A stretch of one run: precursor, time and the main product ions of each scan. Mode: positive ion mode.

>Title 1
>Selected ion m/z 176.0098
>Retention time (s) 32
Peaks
76.9982(9)
77.9876(12)
86.0039(35)
86.9926(11)
95.0090(100)
96.0009(5)
104.0127(32)
107.0035(13)
108.9932(5)
116.0062(24)
116.9984(7)
125.0134(10)
129.0079(6)
146.0094(17)

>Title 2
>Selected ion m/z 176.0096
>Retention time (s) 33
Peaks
76.9959(11)
86.0019(29)
86.9928(12)
95.0096(100)
95.1170(7)
95.9962(10)
102.9481(4)
104.0138(25)
105.0103(6)
107.0010(4)
109.9908(5)
116.0044(9)
117.0037(9)
125.0120(10)

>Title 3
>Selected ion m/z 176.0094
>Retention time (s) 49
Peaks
86.0033(18)
87.0020(7)
87.9992(4)
95.0087(100)
96.0040(5)
97.9920(3)
104.0129(30)
107.0017(19)
110.8663(3)
116.0054(24)
125.0125(3)
146.0097(13)

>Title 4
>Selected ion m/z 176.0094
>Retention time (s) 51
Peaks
76.9993(14)
77.9858(5)
79.0203(6)
80.0135(4)
86.0049(27)
86.9924(24)
95.0095(100)
96.0041(4)
104.0140(26)
116.0056(37)
125.0107(11)
136.9502(4)
137.0049(6)
146.0062(21)

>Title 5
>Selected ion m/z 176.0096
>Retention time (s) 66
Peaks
77.0001(19)
77.9928(11)
86.0030(35)
86.9936(22)
94.9685(9)
95.0084(100)
96.0022(20)
104.0149(42)
106.0271(7)
107.0010(8)
107.1256(11)
108.0106(17)
116.0066(38)
146.0142(12)

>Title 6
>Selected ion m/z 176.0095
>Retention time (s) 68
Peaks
72.9826(7)
74.0128(7)
76.9997(10)
86.0027(55)
86.9965(7)
87.9929(7)
95.0084(100)
95.9989(20)
104.0132(33)
108.0105(5)
116.0052(49)
116.1158(9)
125.0122(16)
146.0084(15)

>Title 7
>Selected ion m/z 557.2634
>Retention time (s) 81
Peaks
146.0625(4)
147.0433(31)
172.0746(5)
202.0867(27)
203.0870(3)
248.0913(100)
249.0944(9)
371.1232(35)
372.1275(5)

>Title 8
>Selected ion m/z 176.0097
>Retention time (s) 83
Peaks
76.9995(18)
86.0035(67)
86.9987(9)
95.0087(100)
95.9988(11)
97.0048(7)
98.9986(5)
104.0121(24)
107.0048(8)
116.0063(19)
125.0100(5)
137.0058(6)
138.9734(6)
146.0088(16)

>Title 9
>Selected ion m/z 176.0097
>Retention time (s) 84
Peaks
74.9759(9)
79.0208(6)
86.0020(43)
86.9925(19)
87.9287(4)
95.0085(100)
95.9133(4)
95.9983(11)
104.0147(28)
116.0053(27)
116.9929(4)
118.9924(6)
125.0114(8)
146.0090(6)

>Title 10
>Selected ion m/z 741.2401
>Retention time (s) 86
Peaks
147.0442(13)
202.0864(21)
248.0924(100)
249.0947(11)
371.1257(33)
372.1308(6)

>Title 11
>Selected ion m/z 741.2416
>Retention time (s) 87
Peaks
147.0429(16)
202.0860(27)
248.0920(100)
249.0949(6)
371.1242(26)
372.1346(4)

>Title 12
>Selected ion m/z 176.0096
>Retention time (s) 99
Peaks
76.9999(17)
86.0021(61)
86.9895(12)
95.0085(100)
96.0062(13)
99.0063(9)
104.0157(21)
106.9998(11)
107.1104(11)
116.0054(31)
117.0048(9)
120.0027(12)
125.0086(16)
138.0003(11)

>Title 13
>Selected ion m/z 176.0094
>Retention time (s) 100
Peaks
77.9864(8)
86.0042(18)
86.9945(29)
91.9750(6)
95.0092(100)
95.9956(15)
96.0142(11)
104.0134(27)
105.0102(5)
108.9926(6)
116.0071(32)
125.0128(6)
136.9990(13)
146.0056(11)

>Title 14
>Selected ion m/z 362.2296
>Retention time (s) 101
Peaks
100.0382(9)
102.0916(64)
112.0375(6)
138.0914(6)
144.1013(48)
145.1002(19)
154.0807(7)
201.1202(67)
202.1061(12)
225.0226(7)
241.1017(6)
243.1337(100)
244.1371(15)
256.0610(8)

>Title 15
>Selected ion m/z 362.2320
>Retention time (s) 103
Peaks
76.0372(10)
88.0342(5)
102.0923(75)
105.0696(5)
144.1020(35)
165.1037(4)
201.1251(52)
202.0784(6)
202.1262(5)
215.1414(5)
243.1340(100)
244.1397(21)
298.0631(4)
327.0970(6)

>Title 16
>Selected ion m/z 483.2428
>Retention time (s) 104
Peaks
86.0848(3)
183.1115(7)
209.1313(3)
236.1426(3)
265.1208(4)
283.1257(9)
284.1346(4)
323.2046(4)
324.2008(4)
376.0666(3)
383.2239(32)
384.2390(7)
423.2278(9)
483.2440(100)

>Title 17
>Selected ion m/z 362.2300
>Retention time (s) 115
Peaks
72.0452(5)
85.0858(7)
100.0397(7)
102.0911(70)
116.0336(12)
120.0815(5)
144.1015(74)
145.1070(4)
165.1018(6)
173.0870(5)
201.1220(85)
202.1236(5)
243.1335(100)
244.1377(6)

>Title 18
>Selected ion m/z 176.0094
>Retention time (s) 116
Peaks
72.9650(4)
76.9984(4)
77.9866(10)
79.9851(4)
86.0030(34)
86.0924(6)
86.9951(13)
95.0084(100)
95.0614(4)
96.0049(13)
104.0138(11)
107.0029(4)
116.0058(14)
125.0055(5)

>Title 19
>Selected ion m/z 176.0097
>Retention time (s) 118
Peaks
76.9979(13)
77.9867(11)
86.0031(34)
86.9932(15)
91.9775(5)
94.9853(7)
95.0092(100)
95.9968(8)
97.9939(7)
104.0140(34)
109.9887(7)
116.0062(36)
125.0103(16)
146.0067(15)

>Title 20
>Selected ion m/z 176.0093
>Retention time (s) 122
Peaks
76.9973(18)
86.0026(68)
86.9917(10)
95.0087(100)
95.9982(6)
96.9957(6)
100.0242(6)
104.0123(48)
109.9848(8)
116.0051(41)
118.9473(8)
125.0099(10)
146.0081(17)
155.0141(7)

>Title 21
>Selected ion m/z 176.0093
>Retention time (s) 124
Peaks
86.0019(30)
86.9931(6)
95.0093(100)
95.9956(5)
104.0146(21)
107.0072(3)
116.0056(6)

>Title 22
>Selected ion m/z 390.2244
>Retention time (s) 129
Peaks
70.0620(12)
71.0662(11)
82.0664(8)
100.0389(8)
102.0906(44)
103.0953(8)
144.1011(49)
149.0204(8)
154.0827(9)
155.0943(14)
165.0980(8)
201.1221(46)
236.0933(8)
243.1341(100)

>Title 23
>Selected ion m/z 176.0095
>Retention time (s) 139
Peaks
76.9993(17)
80.9922(3)
86.0024(35)
86.0479(3)
95.0090(100)
95.9996(8)
99.0031(4)
100.9830(4)
104.0134(18)
105.0183(4)
107.9986(5)
116.0064(17)
116.9968(9)
146.0085(9)

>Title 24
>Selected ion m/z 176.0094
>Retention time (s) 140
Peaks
76.9976(14)
85.9426(3)
86.0026(32)
90.0013(4)
95.0092(100)
95.1022(4)
95.9990(14)
104.0142(32)
106.9989(4)
116.0058(38)

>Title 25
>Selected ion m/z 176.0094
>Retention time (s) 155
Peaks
76.9951(12)
77.9834(6)
86.0030(51)
86.9995(12)
95.0089(100)
96.0007(12)
97.0009(5)
104.0132(54)
105.0096(10)
106.9981(7)
116.0043(32)
117.9501(6)
125.0143(7)
146.0093(15)

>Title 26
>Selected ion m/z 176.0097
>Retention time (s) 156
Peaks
74.9758(7)
76.9963(19)
77.9879(10)
78.9956(5)
86.0027(77)
86.9965(30)
95.0087(100)
95.9988(15)
99.0023(6)
104.0144(52)
105.0167(6)
116.0038(19)
125.0085(5)
146.0054(14)

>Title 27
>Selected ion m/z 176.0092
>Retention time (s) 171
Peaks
76.9978(10)
77.9895(27)
86.0034(73)
86.9812(5)
87.0009(11)
95.0093(100)
96.0002(19)
104.0143(43)
106.9988(17)
108.0100(12)
116.0116(6)
120.9628(5)
125.0105(28)
146.0077(5)

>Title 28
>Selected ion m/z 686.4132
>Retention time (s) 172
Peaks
140.0336(18)
150.0201(5)
168.0286(100)
169.0332(9)
524.3586(28)
525.3595(9)
621.4380(3)

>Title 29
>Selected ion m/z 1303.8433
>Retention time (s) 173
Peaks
134.0451(13)
160.0611(9)
390.3377(3)
436.3446(4)
454.3538(14)
455.3532(4)
472.3642(17)
473.3684(7)
490.3743(89)
491.3793(24)
492.3780(4)
652.4276(100)
653.4307(26)
654.4254(5)

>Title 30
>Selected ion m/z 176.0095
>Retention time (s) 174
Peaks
76.9989(19)
77.9877(17)
86.0039(30)
86.9930(8)
95.0096(100)
95.9997(14)
96.9942(5)
100.9834(6)
104.0143(65)
107.0029(17)
107.9867(9)
116.0072(32)
125.0102(7)
146.0084(12)

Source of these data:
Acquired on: Maxis II HD Bruker q-TOF
Preparation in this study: Pooled pure compounds per plate column, analysed by LC-ESI-MS/MS on a Maxis II HD Bruker q-TOF in positive mode with one LC method.
Material: 1H-pyrrole-2-carboxylic acid
Run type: standard
Title: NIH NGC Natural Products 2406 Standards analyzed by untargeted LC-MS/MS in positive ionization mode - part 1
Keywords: Natural Products, NIH, Standards, Spectral libraries, Pure compounds
MassIVE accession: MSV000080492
